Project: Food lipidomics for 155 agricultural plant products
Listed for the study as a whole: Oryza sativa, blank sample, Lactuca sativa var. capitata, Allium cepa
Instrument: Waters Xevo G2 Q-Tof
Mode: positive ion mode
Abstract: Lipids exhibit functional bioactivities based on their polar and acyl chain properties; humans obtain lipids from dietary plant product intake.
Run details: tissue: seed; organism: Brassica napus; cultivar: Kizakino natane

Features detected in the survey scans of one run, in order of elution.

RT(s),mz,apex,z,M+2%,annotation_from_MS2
560,692.6312,7.8e3,1,12,
560,928.9800,2.4e3,1,-,
562,928.8309,6.9e5,1,21,TG 56:4; C59H106O6 [M+NH4]+
562,969.8565,2.9e4,1,19,C61H113N2O6+
562,864.8007,6.5e3,-,-,
562,908.7793,2.9e3,-,-,
566,890.8154,6.8e4,1,20,TG 53:2; C56H104O6 [M+NH4]+
566,928.6643,3.2e3,-,-,
566,427.3764,1.9e3,-,-,
569,933.7903,6.3e3,1,-,
569,949.7543,3.1e3,1,-,
569,1044.9199,2.1e3,-,-,
571,916.8304,7.0e4,1,24,TG 55:3; C58H106O6 [M+NH4]+
571,680.6310,2.6e4,1,-,
571,383.3652,6.7e3,-,-,
571,957.8625,6.0e3,1,-,
571,147.9300,2.1e3,-,-,
576,878.8142,2.0e5,1,20,TG 52:1; C55H104O6 [M+NH4]+
576,954.8462,4.0e4,1,-,C61H112NO6+
576,980.8644,1.6e4,1,26,C63H114NO6+
576,920.8459,7.8e3,-,-,
578,910.7896,2.3e3,1,-,
581,904.8292,1.5e6,1,19,TG 54:2; C57H106O6 [M+NH4]+
581,945.8562,4.7e4,1,25,C59H113N2O6+
581,931.7226,4.7e3,-,-,
581,905.9855,4.4e3,-,-,
581,1020.9066,3.0e3,1,-,
581,1034.9278,2.0e3,-,-,
583,930.8447,9.9e5,1,21,
583,694.6469,2.8e4,1,-,
583,397.3810,6.4e3,1,-,
583,931.5223,2.4e3,-,-,
585,971.8712,3.0e4,1,27,C61H115N2O6+
585,968.8587,7.3e3,1,-,
585,942.8483,4.6e3,-,-,
585,1060.9478,2.2e3,1,-,
587,930.7431,8.2e3,-,-,
589,1046.9260,2.8e3,1,28,
589,951.7765,2.7e3,1,-,
590,935.8006,9.0e3,1,22,
594,892.8281,3.0e3,-,-,
596,918.8450,1.2e4,1,21,C58H112NO6+
599,956.8599,1.5e5,1,25,TG 58:4; C61H110O6 [M+NH4]+
599,982.8759,7.1e4,1,29,TG 60:5; C63H112O6 [M+NH4]+
599,961.8147,5.4e3,1,-,
599,1023.9041,3.9e3,1,-,
599,392.2881,2.0e3,-,-,
599,977.7936,2.0e3,1,33,
600,997.8872,1.1e4,1,28,
600,960.8622,2.1e3,-,-,
600,383.3653,2.0e3,1,-,
601,682.6506,2.7e3,1,-,
603,944.8604,1.6e4,1,-,TG 57:3; C60H110O6 [M+NH4]+
604,970.8749,1.8e4,1,-,C62H116NO6+
606,912.8058,2.5e3,-,-,
608,906.8445,1.2e5,1,22,TG 54:1; C57H108O6 [M+NH4]+
608,947.8728,8.8e3,1,17,
610,946.8759,4.4e3,-,-,
612,932.8596,6.1e5,1,22,TG 56:2; C59H110O6 [M+NH4]+
612,973.8873,2.7e4,1,28,C61H117N2O6+
612,937.8126,9.5e3,1,16,
612,953.7875,3.5e3,1,-,
612,1048.9429,2.8e3,1,-,
612,1002.8968,2.1e3,1,-,
612,921.8428,2.1e3,1,-,
613,932.7539,7.7e3,-,-,
613,696.6640,4.7e3,-,-,
613,397.3824,3.0e3,-,-,
613,996.8877,2.7e3,-,-,
618,984.8908,1.0e5,1,27,TG 60:4; C63H114O6 [M+NH4]+
618,988.8945,2.2e3,-,-,
620,958.8755,2.1e5,1,27,TG 58:3; C61H112O6 [M+NH4]+
620,999.9015,1.2e4,1,28,C63H119N2O6+
620,963.8307,6.8e3,1,27,
620,1026.9174,3.4e3,1,-,
622,979.8043,2.5e3,1,-,
623,920.8604,2.7e3,1,-,
627,946.8761,1.9e4,1,24,TG 57:2; C60H112O6 [M+NH4]+
627,1011.9044,5.6e3,-,-,
627,1013.9201,2.3e3,-,-,
628,1010.9049,7.3e3,1,-,
628,975.9156,1.9e3,-,-,
630,1025.9176,5.9e3,1,24,
630,989.8489,4.4e3,1,20,
633,998.9053,6.6e3,-,-,
634,972.8910,2.2e4,1,-,TG 59:3; C62H114O6 [M+NH4]+
634,392.2846,2.1e3,1,-,
634,251.1867,1.9e3,-,-,
638,934.8746,6.3e4,1,21,TG 56:1; C59H112O6 [M+NH4]+
638,975.9038,6.4e3,1,30,
638,939.8305,2.5e3,1,-,
639,1181.0452,2.8e3,1,36,
641,960.8900,3.0e5,1,24,TG 58:2; C61H114O6 [M+NH4]+
641,986.9052,1.3e5,1,28,TG 60:3; C63H116O6 [M+NH4]+
642,1001.9174,1.4e4,1,27,C63H121N2O6+
642,965.8452,7.1e3,1,19,
642,1076.9745,2.0e3,1,30,
642,981.8242,1.9e3,1,-,
648,1012.9216,1.1e4,1,34,C65H122NO6+
650,1027.9331,8.4e3,1,-,
650,991.8626,5.4e3,1,18,
650,1007.8393,2.3e3,-,-,
653,948.8951,4.3e3,-,-,
654,420.3174,2.2e3,1,-,
656,1001.9248,5.5e3,-,-,
657,974.9069,2.3e4,1,27,TG 59:2; C62H116O6 [M+NH4]+
657,1015.9375,2.9e3,1,-,
658,188.9588,2.1e3,-,-,
661,399.3454,2.2e3,-,-,
662,420.3196,1.8e3,1,-,
662,228.1952,1.9e3,-,-,
664,989.9360,1.9e3,-,-,
664,1012.9389,2.5e3,-,-,
664,427.3768,2.2e3,-,-,
665,419.3145,6.5e3,1,-,
665,1000.9221,7.0e3,1,-,
665,392.2863,2.9e3,1,-,
667,147.9317,3.1e3,-,-,
669,962.9046,3.2e4,1,23,TG 58:1; C61H116O6 [M+NH4]+
669,1003.9333,3.1e3,1,-,
669,1127.0557,2.6e3,1,37,
670,1014.9374,1.2e4,-,-,TG 62:3; C65H120O6 [M+NH4]+
671,1016.9472,3.7e3,-,-,
673,988.9206,1.2e5,1,27,TG 60:2; C63H118O6 [M+NH4]+
673,1029.9519,8.4e3,1,37,
673,1009.8484,2.3e3,1,-,
675,1029.9448,8.1e3,1,38,
675,993.8782,6.6e3,1,-,
675,1002.9309,2.2e3,1,-,
679,1030.9649,2.3e3,-,-,
680,1040.9531,2.2e3,-,-,
681,399.3447,2.3e3,-,-,
682,1041.9656,1.8e3,-,-,
683,1015.9440,8.9e3,-,-,
684,190.9571,2.4e3,-,-,
687,977.9426,2.7e3,-,-,
687,976.9160,2.5e3,-,-,
688,399.3473,2.4e3,-,-,
689,420.3187,2.3e3,-,-,
690,427.3769,2.2e3,-,-,
690,976.9277,1.9e3,1,-,
691,1004.9445,2.5e3,-,-,
691,420.3233,1.8e3,-,-,
692,399.3396,2.1e3,-,-,
693,419.3142,7.4e3,-,-,
693,1002.9394,7.5e3,1,-,
694,392.2862,2.9e3,-,-,
698,121.1229,3.1e3,-,-,
701,1017.9720,2.0e3,-,-,
702,188.9583,2.3e3,-,-,
703,251.1869,1.9e3,-,-,
703,391.2829,1.1e4,-,-,
706,251.1834,1.9e3,-,-,
706,990.9379,9.7e3,-,-,
706,992.9404,2.5e3,-,-,
707,991.9408,7.1e3,-,-,
708,1042.9687,3.2e3,1,29,
711,1016.9536,1.1e4,-,-,C65H122O6 [M+NH4]+
713,1017.9569,7.7e3,-,-,
714,1018.9573,3.1e3,-,-,
715,420.3201,2.6e3,-,-,
715,1018.9695,2.0e3,-,-,
716,399.3459,1.9e3,-,-,
717,251.1860,2.1e3,-,-,
718,190.9587,1.9e3,-,-,
718,420.3174,2.7e3,-,-,
718,228.1959,2.0e3,-,-,
719,392.2860,2.8e3,-,-,
722,149.0238,2.2e3,-,-,
727,427.3785,2.2e3,-,-,
729,392.2873,2.6e3,-,-,
730,251.1856,1.9e3,-,-,
730,399.3444,2.7e3,-,-,
730,903.8195,5.2e3,1,13,
730,898.7787,3.9e3,-,-,
731,129.1031,2.4e3,-,-,
732,427.3779,2.1e3,-,-,
732,188.9591,1.9e3,-,-,
733,170.1291,4.2e3,-,-,
735,190.9577,1.9e3,-,-,
736,420.3191,2.7e3,-,-,
738,118.0869,2.9e3,-,-,
738,392.2867,3.3e3,-,-,
741,251.1840,2.0e3,-,-,
742,392.2865,3.3e3,-,-,
743,188.9562,2.1e3,-,-,
746,188.9581,2.2e3,-,-,
747,420.3164,2.4e3,-,-,
751,399.3463,2.6e3,-,-,
751,1018.9725,2.0e3,-,-,
751,427.3769,2.1e3,-,-,
752,420.3196,2.5e3,-,-,
756,251.1851,1.9e3,-,-,
757,228.1967,2.3e3,-,-,
757,190.9573,2.0e3,-,-,
762,251.1850,2.0e3,-,-,
769,419.3108,2.0e3,-,-,
770,190.9581,1.9e3,-,-,
773,147.9318,2.5e3,-,-,
794,105.9546,3.2e3,-,-,
797,146.9810,2.5e4,-,-,
798,144.9829,5.0e4,-,-,
799,103.9563,7.0e3,1,-,
800,145.9854,2.8e3,-,-,
